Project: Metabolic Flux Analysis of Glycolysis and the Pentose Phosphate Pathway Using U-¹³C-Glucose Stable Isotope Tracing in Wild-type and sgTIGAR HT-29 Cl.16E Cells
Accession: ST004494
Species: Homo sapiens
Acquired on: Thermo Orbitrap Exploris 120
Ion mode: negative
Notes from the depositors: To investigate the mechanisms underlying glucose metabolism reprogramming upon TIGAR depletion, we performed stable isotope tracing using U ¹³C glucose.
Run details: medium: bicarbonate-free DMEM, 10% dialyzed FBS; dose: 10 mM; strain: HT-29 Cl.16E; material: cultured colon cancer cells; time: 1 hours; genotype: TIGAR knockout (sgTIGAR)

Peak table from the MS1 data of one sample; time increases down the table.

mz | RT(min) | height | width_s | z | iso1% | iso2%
76.040 | 3.70 | 6.8e5 | 1 | - | - | -
371.160 | 3.70 | 3.4e5 | 2 | - | - | -
143.035 | 3.70 | 2.4e5 | 3 | - | - | -
71.014 | 3.70 | 1.6e6 | 3 | 1 | 4 | 12
201.025 | 3.70 | 1.3e6 | 11 | - | - | -
101.024 | 3.70 | 9.0e5 | 3 | 1 | 7 | 19
100.031 | 3.70 | 5.8e5 | 3 | - | - | -
154.062 | 3.70 | 4.3e5 | 3 | - | - | -
183.061 | 3.70 | 3.2e5 | 2 | - | - | -
117.038 | 3.70 | 2.7e5 | 3 | - | - | -
87.009 | 3.70 | 2.5e5 | 5 | - | - | -
102.046 | 3.70 | 2.4e5 | 3 | - | - | -
85.029 | 3.71 | 8.6e5 | 3 | 1 | 9 | 69
136.052 | 3.71 | 8.4e5 | 3 | - | - | -
90.019 | 3.71 | 8.0e5 | 3 | - | - | -
77.015 | 3.71 | 1.9e5 | 2 | - | - | -
167.066 | 3.71 | 1.7e6 | 3 | - | - | -
149.055 | 3.71 | 1.2e6 | 3 | - | - | -
161.046 | 3.71 | 5.0e5 | 4 | - | - | -
131.045 | 3.71 | 2.7e5 | 3 | - | - | -
157.994 | 3.72 | 8.6e5 | 1 | - | - | -
158.989 | 3.72 | 1.8e6 | 1 | - | - | -
112.986 | 3.72 | 1.4e6 | 3 | - | - | -
114.056 | 3.72 | 9.6e5 | 10 | - | - | -
418.974 | 3.72 | 2.1e5 | 4 | - | - | -
172.001 | 3.73 | 2.7e5 | 4 | - | - | -
156.912 | 3.73 | 3.6e5 | 6 | - | - | -
89.043 | 3.73 | 1.7e6 | 2 | - | - | -
132.946 | 3.73 | 1.7e6 | 3 | - | - | -
112.923 | 3.73 | 6.5e5 | 5 | - | - | -
235.974 | 3.73 | 2.6e5 | 8 | - | - | -
159.965 | 3.73 | 2.1e5 | 4 | - | - | -
71.014 | 3.74 | 6.4e5 | 2 | - | - | -
156.986 | 3.74 | 4.1e5 | 2 | - | - | -
142.975 | 3.74 | 2.7e5 | 2 | - | - | -
132.946 | 3.75 | 1.9e6 | 2 | - | - | -
626.827 | 3.76 | 2.0e5 | 7 | - | - | -
352.959 | 3.77 | 2.2e5 | 3 | - | - | -
152.996 | 3.77 | 1.6e6 | 2 | - | - | -
134.943 | 3.77 | 7.0e5 | 7 | - | - | -
